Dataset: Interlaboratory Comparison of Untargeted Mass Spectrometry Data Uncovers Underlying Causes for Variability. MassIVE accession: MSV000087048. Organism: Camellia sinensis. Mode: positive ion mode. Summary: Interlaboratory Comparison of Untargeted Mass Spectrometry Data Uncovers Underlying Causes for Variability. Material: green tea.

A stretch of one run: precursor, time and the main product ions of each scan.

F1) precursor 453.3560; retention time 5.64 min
81.071	8
109.102	12
119.088	8
121.102	8
123.117	10
135.118	12
149.133	26
173.131	10
187.148	9
189.166	28
191.180	100
192.182	14
201.164	38
203.179	25
205.193	8
217.196	16
219.172	9
233.153	17
235.171	10
241.195	11
245.194	7
247.169	50
248.169	7
285.220	8
287.202	8
299.205	10
332.045	9
389.319	7
407.331	46
408.336	12
420.218	10
435.323	36
436.325	12
437.341	35
438.227	27
438.348	11

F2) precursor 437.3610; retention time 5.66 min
95.087	23
109.101	17
123.118	21
135.117	13
137.134	13
147.118	12
151.149	11
159.119	11
163.149	40
175.148	16
177.163	19
187.150	14
189.165	100
190.168	22
191.181	51
201.164	70
202.168	13
203.180	60
215.181	26
229.197	12
233.153	13
235.170	31
241.195	20
243.210	14
245.153	24
247.170	22
255.211	32
259.171	33
269.225	19
285.185	53
287.201	36
299.201	19
313.217	23
339.232	12
353.249	13
391.337	25

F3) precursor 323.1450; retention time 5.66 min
123.045	12
147.083	2
149.060	8
189.091	21
203.033	37
204.039	3
220.173	4
267.066	100
268.069	23
269.071	4
305.209	2

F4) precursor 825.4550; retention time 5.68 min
85.029	16
141.019	25
149.047	3
159.030	23
177.040	36
189.164	8
193.159	5
201.164	4
203.180	4
207.176	7
219.050	7
235.169	6
249.184	4
261.061	22
261.187	6
289.216	4
317.052	7
329.246	7
335.061	18
353.073	33
354.074	4
397.310	12
398.314	4
409.347	25
410.352	6
437.342	100
438.345	32
439.349	7
453.338	6
454.340	12
455.352	94
456.356	30
457.360	5
613.373	9
614.378	4
631.384	3

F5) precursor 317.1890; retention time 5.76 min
83.050	16
93.072	21
95.087	16
109.064	21
109.097	18
119.088	32
121.098	16
123.120	18
133.102	45
135.117	15
136.930	39
137.062	85
145.101	45
151.111	49
159.119	27
161.096	20
161.130	15
167.036	32
177.057	41
179.072	100
179.110	18
199.151	22
217.076	24
217.088	34
219.176	18
229.156	16
231.135	23
231.174	21
233.042	41
234.911	27
258.154	19
259.167	16
277.180	19
299.200	43
303.242	15

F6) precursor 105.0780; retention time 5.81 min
63.020	3
65.036	12
65.042	21
67.049	5
67.058	8
77.038	66
78.049	23
79.054	100
79.091	4
80.027	3
91.053	12
96.047	4
103.055	68

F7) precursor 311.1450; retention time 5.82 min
107.050	45
108.053	4
119.049	2
147.045	100
147.079	1
148.049	11
149.057	2
173.060	4
187.076	4
191.070	1
205.087	28
206.090	4
255.067	2

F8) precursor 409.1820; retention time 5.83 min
126.066	46
149.023	12
150.028	9
173.098	9
175.111	9
238.995	65
240.002	18
342.072	100
343.078	86
344.081	10
351.123	7
352.128	19
353.136	5
368.238	11
371.092	5
391.186	10

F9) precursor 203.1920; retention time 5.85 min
69.071	3
79.055	3
81.071	32
91.055	6
93.070	10
95.086	39
105.070	34
106.074	4
107.086	38
109.102	43
110.106	6
115.056	3
119.087	40
120.090	5
121.102	22
123.117	20
124.123	4
133.101	50
134.107	8
135.045	3
135.117	13
137.060	4
145.101	5
147.043	3
147.081	7
147.090	3
147.117	100
148.121	12
149.024	4
149.137	5
159.116	4
160.125	7
161.134	46
175.077	13
175.148	20
187.077	4

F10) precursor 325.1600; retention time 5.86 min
69.067	7
107.086	5
108.077	5
109.103	6
123.045	9
131.048	5
137.024	29
137.061	19
147.043	9
149.060	11
159.043	6
163.039	13
177.092	7
191.103	6
199.076	28
200.084	5
215.104	15
217.015	54
227.069	29
227.081	10
228.076	4
238.146	7
241.086	10
243.180	4
251.070	18
255.064	28
257.079	11
268.064	5
269.083	100
270.083	28
271.102	12
273.078	5
285.088	8
287.232	5
297.110	8
307.228	5

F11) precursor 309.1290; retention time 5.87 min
107.050	3
119.049	1
121.029	2
121.066	6
131.050	7
145.066	1
147.045	88
147.081	5
148.048	9
149.057	2
189.056	8
215.070	1
225.092	100
225.136	5
226.095	17
227.097	2

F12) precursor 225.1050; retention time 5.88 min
93.070	4
100.113	4
107.050	10
108.054	2
119.051	1
121.068	4
131.050	100
132.053	8
137.061	1
143.118	2
147.044	1
165.056	14
166.061	3
169.104	2
171.114	1
179.086	6
180.085	1
182.075	2
197.097	13
198.100	3
207.076	3
207.087	3
210.068	8
211.070	1

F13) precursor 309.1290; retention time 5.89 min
107.050	4
119.049	1
121.030	2
121.066	7
131.050	7
145.066	1
147.045	86
147.080	3
148.049	9
149.059	2
189.056	7
215.071	1
225.092	100
225.136	3
226.095	16
227.098	2

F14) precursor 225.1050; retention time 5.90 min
79.055	9
91.057	5
93.071	27
100.114	15
101.950	9
107.051	17
109.101	4
119.052	5
121.066	16
123.031	3
131.051	100
132.034	11
132.054	11
141.039	11
141.937	5
143.091	4
143.117	5
158.071	4
165.056	75
166.058	6
169.103	5
179.075	3
179.090	5
183.075	4
187.076	3
195.075	4
197.098	19
198.103	3
210.067	5

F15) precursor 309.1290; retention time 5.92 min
105.073	1
107.050	5
119.051	4
121.029	2
121.066	6
131.049	7
131.087	2
145.066	2
147.045	85
147.079	2
148.048	8
149.061	2
157.101	1
189.055	7
205.086	1
215.073	1
225.091	100
225.134	1
226.095	17
227.097	2
239.106	1

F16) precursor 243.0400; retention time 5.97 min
72.045	100
73.047	3
76.022	15
88.021	6
133.053	21
136.023	12
149.030	18
150.001	4
153.979	81
154.985	16
155.975	6
162.080	48
163.085	13
164.041	33
165.046	4
178.057	11
179.064	98
180.067	10
181.062	6
194.052	6
195.059	44
196.062	4
197.056	3
197.968	13
225.013	8
225.183	27
226.186	3

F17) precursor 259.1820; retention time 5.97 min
81.070	3
118.927	3
119.087	4
136.932	100
137.063	5
163.073	6
177.959	6
193.049	4
241.156	10

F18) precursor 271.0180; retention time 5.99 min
72.045	100
72.069	3
73.048	4
165.979	7
166.982	1
213.981	3
225.946	15
226.948	2
227.942	2

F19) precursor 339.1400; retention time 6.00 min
121.065	3
131.050	6
137.061	3
145.029	3
145.065	2
147.045	42
147.080	1
148.048	5
149.059	2
151.040	4
151.076	8
161.060	4
163.075	1
173.097	7
174.100	1
175.076	6
177.056	49
177.092	2
178.059	5
189.055	4
195.081	2
203.071	2
213.054	2
215.070	1
219.065	4
223.076	13
224.079	3
229.087	3
245.081	5
246.085	1
255.102	100
255.148	3
256.105	18
257.108	2
269.117	3
283.061	2

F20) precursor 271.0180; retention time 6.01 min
72.045	100
72.070	6
73.048	4
165.979	8
166.984	1
213.982	2
225.946	14
226.948	2
227.942	2

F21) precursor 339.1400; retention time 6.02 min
107.050	1
121.066	3
131.050	6
137.061	2
145.029	3
145.066	2
147.045	46
147.080	2
148.048	5
149.058	2
151.040	5
151.076	8
161.060	4
173.097	3
175.076	7
177.056	53
177.093	2
178.059	6
179.066	1
189.055	4
195.081	1
203.071	2
213.056	1
215.071	2
219.066	5
223.076	13
224.079	2
229.086	3
245.081	6
255.102	100
255.149	4
256.106	18
257.108	2
269.118	4

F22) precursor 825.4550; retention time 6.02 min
85.029	3
141.019	17
149.133	2
159.029	18
177.040	14
189.163	3
193.159	2
203.179	3
207.175	2
215.181	3
233.190	2
235.169	3
261.061	3
261.185	3
275.201	3
289.216	2
317.051	10
329.248	3
335.061	7
353.071	8
397.310	9
398.314	2
409.346	10
410.350	4
425.342	9
426.345	2
437.342	57
438.344	19
439.349	4
454.340	4
455.352	100
456.356	33
457.359	6
613.372	8
614.376	3
631.383	2

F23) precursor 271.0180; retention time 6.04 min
72.045	100
72.069	4
73.048	4
165.979	8
166.984	1
213.982	3
225.946	14
226.948	2
227.942	2

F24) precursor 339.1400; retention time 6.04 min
107.050	2
121.066	3
131.050	6
137.061	2
145.029	4
145.065	2
147.045	45
147.081	1
148.048	5
149.057	2
151.040	5
151.076	8
161.060	4
173.097	1
175.076	7
177.055	50
177.091	2
178.059	7
189.055	4
195.082	2
203.070	2
213.055	1
215.071	1
219.066	5
223.076	14
224.079	3
229.086	4
245.081	6
255.102	100
255.148	3
256.106	18
257.109	2
269.117	4
311.128	1
321.111	2

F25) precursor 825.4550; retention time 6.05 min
85.029	3
141.018	12
159.029	16
177.039	11
189.164	3
193.158	2
203.180	3
207.171	3
215.181	3
235.169	3
261.060	3
261.188	4
275.202	3
289.215	3
317.048	11
335.057	5
335.077	3
353.071	10
397.309	10
409.346	6
410.348	3
425.341	11
426.345	3
436.323	2
437.341	49
438.345	18
453.336	12
454.340	20
455.351	100
456.355	33
457.362	5
595.366	3
613.373	6
614.373	5
631.382	3
648.378	2

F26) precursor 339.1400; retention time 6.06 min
107.049	2
121.029	1
121.066	4
131.050	6
137.061	3
145.030	4
145.066	2
147.045	48
148.048	4
149.058	1
151.040	5
151.076	8
161.061	4
175.077	7
177.055	55
177.090	1
178.059	5
189.055	4
195.081	2
203.072	2
213.055	1
215.071	1
217.088	1
219.065	4
223.076	13
224.080	2
229.086	4
240.232	2
245.082	7
255.102	100
255.148	1
256.106	17
257.110	2
269.117	4
283.061	1
295.131	1

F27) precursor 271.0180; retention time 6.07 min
72.045	100
73.048	3
137.060	2
143.047	1
165.979	8
213.983	2
225.945	14
226.949	2
227.942	1
241.118	1

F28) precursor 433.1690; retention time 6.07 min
119.087	12
121.028	10
133.101	8
137.060	14
145.102	6
147.118	8
161.135	6
163.149	15
189.163	12
201.162	7
207.137	6
215.111	12
215.183	7
230.090	6
233.150	7
243.210	18
261.221	41
269.226	6
287.202	9
335.258	19
391.335	10
393.122	8
393.145	6
394.135	12
400.105	5
400.118	13
403.102	100
404.102	26
415.226	13
417.258	5
418.126	89
419.131	31
419.332	10
420.122	6

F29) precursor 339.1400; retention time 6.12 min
109.101	2
121.065	3
123.045	2
131.050	8
137.061	4
145.029	5
147.045	43
148.048	5
149.059	2
151.039	4
151.076	6
161.059	4
175.077	9
177.056	46
178.057	5
189.056	5
189.091	3
191.069	2
203.071	2
205.089	3
213.057	2
219.064	3
223.076	12
224.079	2
225.140	2
229.088	3
240.232	10
245.080	6
254.087	2
255.102	100
256.105	16
257.112	2
269.115	5
283.060	3
301.180	2
302.172	2

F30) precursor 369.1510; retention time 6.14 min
137.060	4
145.029	5
151.040	7
151.076	16
152.080	1
161.061	18
162.064	3
175.076	17
176.079	2
177.056	100
177.092	4
178.059	12
179.067	3
203.071	4
213.055	3
217.087	2
219.065	9
220.069	1
225.091	2
227.071	2
245.081	15
246.085	3
253.086	13
254.090	3
254.140	2
259.097	5
260.099	1
285.113	94
285.161	2
286.116	19
287.120	2
299.128	5
351.120	1

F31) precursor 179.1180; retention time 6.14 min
69.034	15
69.069	1
81.071	3
93.071	2
98.962	3
105.070	1
107.086	1
109.066	5
109.102	5
123.081	2
123.118	8
133.102	2
135.079	2
137.062	2
151.113	100
151.148	1
152.116	13

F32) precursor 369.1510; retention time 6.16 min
137.060	2
145.029	5
151.040	6
151.076	13
152.080	1
161.061	18
162.065	2
175.076	16
176.079	2
177.056	100
177.094	6
178.059	11
179.066	3
203.071	4
213.055	3
217.087	1
219.066	8
220.069	1
225.091	1
227.071	1
245.082	13
246.085	2
253.086	11
254.090	2
254.142	2
259.097	4
285.113	83
285.163	3
286.116	16
287.118	2
299.128	4

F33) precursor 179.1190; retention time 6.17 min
69.034	15
69.071	1
81.071	3
93.070	1
98.962	2
105.070	2
107.086	1
109.066	5
109.102	4
123.082	2
123.118	7
124.121	1
133.103	2
137.059	2
146.033	3
151.113	100
151.147	1
152.116	13
153.070	1

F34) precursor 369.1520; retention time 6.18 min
137.061	2
145.030	5
151.040	6
151.076	14
152.080	1
161.061	18
162.064	2
175.076	17
176.080	2
177.056	100
177.094	6
178.059	11
179.066	2
203.071	4
213.055	3
217.087	1
219.066	9
220.070	1
225.092	2
227.071	1
245.081	13
246.085	2
253.087	12
254.090	2
259.097	4
283.097	1
285.113	88
285.163	4
286.116	17
287.119	2
299.128	4
358.105	1

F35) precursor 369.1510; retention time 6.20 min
136.053	1
137.061	3
145.029	5
151.040	7
151.076	17
152.080	2
161.061	19
162.064	2
175.076	20
176.079	3
177.056	99
177.093	4
178.059	12
179.067	3
203.071	5
213.055	3
217.087	2
219.066	10
220.069	2
225.091	2
227.070	1
245.081	16
246.085	3
253.086	13
254.091	3
259.096	5
283.097	1
285.113	100
285.161	3
286.116	20
287.118	2
299.129	5
300.133	1

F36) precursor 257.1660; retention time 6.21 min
118.921	3
121.104	4
136.932	100
137.024	4
145.102	4
147.117	3
161.095	3
161.132	3
177.094	4
177.958	8
199.110	7
199.147	4
205.119	4
215.183	8

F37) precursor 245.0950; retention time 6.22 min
69.071	6
91.054	4
93.069	4
95.050	9
105.073	6
107.084	6
113.061	9
119.050	100
119.087	7
121.101	4
124.086	15
131.088	5
133.102	6
136.932	11
137.062	5
145.033	4
145.101	7
147.119	6
151.076	11
161.061	15
161.099	4
162.067	5
163.074	5
171.079	6
171.122	4
172.020	4
175.078	13
187.122	4
189.166	4
203.146	6
203.183	5
207.133	6
207.143	9
213.054	13
229.123	6

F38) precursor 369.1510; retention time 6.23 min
137.060	4
145.028	4
151.040	7
151.076	18
152.081	2
161.061	18
162.065	2
175.076	19
176.080	3
177.055	100
177.092	3
178.059	10
179.067	3
203.071	4
213.055	3
217.088	2
219.066	11
220.069	1
225.091	2
227.071	2
245.081	17
246.084	3
253.087	13
254.091	3
259.096	5
283.097	1
285.113	100
285.160	1
286.116	19
287.118	3
299.127	5
300.133	1
313.053	3

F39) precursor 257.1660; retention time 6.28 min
81.070	3
95.085	1
105.070	1
118.917	2
118.926	4
121.106	2
123.119	2
133.064	2
136.932	100
137.020	1
145.061	2
145.101	3
147.047	2
147.083	3
151.078	2
154.945	2
157.104	1
161.096	2
173.134	2
177.961	10
188.089	1
189.091	2
197.133	2
201.089	2
201.140	2
211.161	2
213.167	1
218.188	1
225.059	1
232.109	1
239.144	1
241.193	2

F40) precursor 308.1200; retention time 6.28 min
99.082	4
107.048	2
109.103	1
121.068	1
131.050	1
137.062	2
145.067	1
147.045	13
148.049	1
151.073	4
151.083	3
151.116	1
152.084	3
161.054	1
177.091	18
178.096	3
189.092	1
191.113	1
205.089	1
225.089	13
226.096	1
251.138	1
254.056	1
255.064	1
264.202	1
273.189	2
281.120	8
289.084	2
290.188	2
291.196	3
292.075	2
292.197	2
293.081	100
293.123	1
294.083	20
295.087	3
